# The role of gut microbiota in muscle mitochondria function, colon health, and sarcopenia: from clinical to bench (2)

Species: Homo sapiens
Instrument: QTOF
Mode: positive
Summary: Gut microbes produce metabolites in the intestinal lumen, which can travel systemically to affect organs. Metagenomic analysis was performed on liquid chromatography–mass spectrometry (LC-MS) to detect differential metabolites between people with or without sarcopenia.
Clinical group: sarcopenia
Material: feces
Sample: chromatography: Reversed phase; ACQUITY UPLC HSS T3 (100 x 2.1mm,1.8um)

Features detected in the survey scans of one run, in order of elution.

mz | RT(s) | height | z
473.408 | 700 | 1.4e3 | 1
445.367 | 700 | 1.4e3 | 1
158.964 | 700 | 3.6e2 | -
485.359 | 701 | 1.3e3 | 1
401.266 | 701 | 5.8e2 | -
403.281 | 701 | 3.4e2 | -
613.442 | 702 | 3.9e2 | -
531.387 | 702 | 3.4e2 | -
413.323 | 702 | 3.2e2 | -
611.463 | 702 | 3.0e2 | -
597.445 | 702 | 3.8e2 | -
617.473 | 702 | 2.7e2 | -
501.374 | 703 | 3.4e2 | -
461.266 | 704 | 6.5e2 | -
303.268 | 705 | 9.5e2 | -
429.330 | 706 | 4.8e2 | -
438.377 | 706 | 2.8e2 | -
459.346 | 706 | 4.1e2 | -
663.453 | 706 | 3.4e2 | -
451.425 | 707 | 4.9e2 | -
452.392 | 707 | 2.6e2 | -
512.415 | 707 | 2.7e2 | -
405.297 | 708 | 1.6e3 | 1
600.467 | 708 | 2.8e2 | -
461.407 | 711 | 5.2e2 | -
439.425 | 712 | 5.5e2 | -
540.446 | 712 | 3.3e2 | -
158.964 | 714 | 3.7e2 | -
87.044 | 715 | 3.3e2 | -
419.277 | 715 | 3.3e2 | -
658.508 | 717 | 2.7e2 | -
429.335 | 717 | 8.6e2 | -
556.441 | 717 | 2.4e2 | -
615.459 | 719 | 6.1e2 | 1
438.379 | 720 | 2.9e2 | -
695.520 | 721 | 4.0e2 | -
529.889 | 722 | 1.2e3 | 1
570.915 | 722 | 7.0e2 | 1
130.159 | 722 | 5.0e2 | -
487.360 | 723 | 4.1e2 | -
101.071 | 723 | 3.5e2 | -
694.140 | 723 | 2.2e2 | -
469.328 | 724 | 1.4e3 | 1
327.226 | 724 | 4.6e2 | -
413.324 | 724 | 2.5e2 | -
107.967 | 724 | 1.6e3 | -
80.948 | 724 | 1.0e3 | -
229.141 | 724 | 3.8e2 | -
621.392 | 724 | 3.3e2 | -
445.292 | 725 | 3.5e2 | -
485.359 | 725 | 3.0e2 | -
491.233 | 726 | 4.0e2 | -
202.969 | 726 | 1.1e3 | -
278.954 | 727 | 8.1e2 | -
401.265 | 727 | 4.0e2 | -
403.281 | 728 | 8.8e2 | -
82.998 | 728 | 1.1e3 | -
480.978 | 728 | 1.0e3 | -
282.014 | 728 | 1.0e3 | -
436.943 | 728 | 6.1e2 | -
141.040 | 728 | 4.4e2 | -
556.964 | 729 | 1.1e3 | -
578.958 | 729 | 8.9e2 | -
500.948 | 729 | 2.4e2 | -
354.940 | 729 | 7.9e2 | -
512.930 | 729 | 5.0e2 | -
260.957 | 730 | 1.7e3 | -
730.931 | 730 | 1.5e3 | -
158.997 | 730 | 1.4e3 | -
654.944 | 730 | 1.4e3 | -
315.006 | 730 | 1.2e3 | -
187.064 | 730 | 7.6e2 | -
175.028 | 730 | 6.8e2 | -
457.283 | 730 | 6.6e2 | -
102.969 | 730 | 5.7e2 | -
576.935 | 730 | 5.1e2 | -
434.921 | 730 | 4.8e2 | -
812.933 | 730 | 4.1e2 | -
345.053 | 730 | 3.4e2 | -
200.022 | 730 | 3.1e2 | -
432.926 | 730 | 1.3e3 | -
276.933 | 730 | 1.2e3 | -
418.946 | 730 | 8.2e2 | -
590.914 | 730 | 6.5e2 | -
532.926 | 730 | 3.3e2 | -
130.159 | 730 | 3.2e2 | -
85.941 | 730 | 2.7e2 | -
514.928 | 731 | 3.8e2 | -
315.964 | 731 | 6.4e2 | -
358.936 | 731 | 3.2e2 | -
98.961 | 732 | 9.8e2 | -
356.939 | 732 | 7.2e2 | -
99.979 | 732 | 6.8e2 | -
374.938 | 732 | 6.6e2 | -
199.001 | 732 | 6.3e2 | -
159.970 | 732 | 1.3e3 | -
381.297 | 732 | 4.7e2 | -
100.957 | 733 | 3.5e2 | -
280.954 | 734 | 2.9e2 | -
216.950 | 734 | 2.7e2 | -
502.973 | 735 | 3.8e2 | -
130.159 | 736 | 3.2e2 | -
278.955 | 737 | 4.2e2 | -
344.984 | 738 | 6.2e2 | -
104.993 | 739 | 1.1e3 | -
141.005 | 742 | 2.7e2 | -
87.044 | 743 | 8.0e2 | -
89.060 | 744 | 4.4e2 | -
80.948 | 744 | 4.3e2 | -
205.143 | 744 | 4.3e2 | -
74.932 | 744 | 7.4e2 | -
115.957 | 744 | 4.9e2 | -
98.961 | 746 | 2.5e2 | -
163.133 | 747 | 1.3e3 | -
107.070 | 747 | 5.3e2 | -
104.993 | 750 | 7.9e2 | -
338.967 | 750 | 5.6e2 | -
175.028 | 750 | 4.5e2 | -
262.981 | 750 | 4.0e2 | -
180.978 | 751 | 1.7e3 | -
86.061 | 751 | 4.6e2 | -
259.939 | 752 | 3.0e2 | -
107.967 | 752 | 5.4e2 | -
100.076 | 753 | 4.3e2 | -
130.159 | 754 | 3.3e2 | -
102.969 | 754 | 3.3e2 | -
175.028 | 754 | 3.2e2 | -
240.988 | 754 | 2.3e2 | -
71.953 | 755 | 3.0e2 | -
159.992 | 755 | 4.2e2 | -
82.998 | 756 | 3.5e2 | -
115.957 | 759 | 2.8e2 | -
136.922 | 767 | 1.3e3 | -
130.159 | 767 | 3.3e2 | -
218.974 | 768 | 3.9e2 | -
142.938 | 769 | 5.3e2 | -
194.963 | 770 | 3.9e2 | -
115.958 | 770 | 2.6e2 | -
116.438 | 772 | 4.6e2 | -
87.938 | 776 | 6.5e2 | -
56.966 | 776 | 3.2e2 | -
100.944 | 777 | 3.2e2 | -
171.981 | 777 | 2.9e2 | -
104.958 | 778 | 2.7e2 | -
108.452 | 780 | 3.1e2 | -
81.938 | 780 | 3.1e2 | -
100.076 | 780 | 2.7e2 | -
78.023 | 784 | 3.1e2 | -
128.951 | 785 | 3.3e2 | -
164.920 | 785 | 2.4e2 | -
70.943 | 786 | 3.6e2 | -
86.061 | 787 | 4.6e2 | -
144.982 | 787 | 8.8e2 | -
158.938 | 788 | 3.7e2 | -
234.890 | 790 | 4.3e2 | -
143.019 | 790 | 3.0e2 | -
100.076 | 792 | 2.9e2 | -
81.938 | 793 | 4.0e2 | -
99.924 | 793 | 3.1e2 | -
90.936 | 793 | 4.0e2 | -
130.966 | 793 | 3.5e2 | -
145.966 | 793 | 2.8e2 | -
61.527 | 797 | 4.0e2 | -
85.943 | 797 | 2.9e2 | -
116.438 | 800 | 3.2e2 | -
91.015 | 802 | 3.3e2 | -
100.076 | 802 | 3.2e2 | -
80.948 | 802 | 3.0e2 | -
55.935 | 802 | 3.7e2 | -
99.924 | 802 | 2.9e2 | -
116.927 | 802 | 2.7e2 | -
262.981 | 803 | 2.9e2 | -
145.966 | 805 | 3.5e2 | -
100.974 | 806 | 2.8e2 | -
61.526 | 807 | 3.9e2 | -
90.948 | 809 | 2.5e2 | -
118.909 | 809 | 2.6e2 | -
338.967 | 811 | 2.8e2 | -
99.924 | 811 | 2.5e2 | -
183.953 | 812 | 2.6e2 | -
113.951 | 813 | 2.8e2 | -
170.982 | 813 | 2.7e2 | -
85.943 | 814 | 2.9e2 | -
118.910 | 815 | 3.3e2 | -
100.957 | 817 | 4.2e2 | -
54.986 | 817 | 3.2e2 | -
194.962 | 818 | 3.4e2 | -
245.890 | 819 | 2.7e2 | -
137.987 | 820 | 2.9e2 | -
61.527 | 821 | 3.6e2 | -
80.948 | 821 | 3.3e2 | -
116.927 | 821 | 3.3e2 | -
184.045 | 822 | 3.1e2 | -
100.972 | 823 | 3.5e2 | -
55.935 | 823 | 3.8e2 | -
118.910 | 826 | 3.1e2 | -
100.974 | 827 | 3.9e2 | -
233.003 | 829 | 3.9e2 | -
170.982 | 830 | 2.6e2 | -
81.070 | 831 | 2.9e2 | -
74.060 | 831 | 2.8e2 | -
101.008 | 834 | 3.7e2 | -
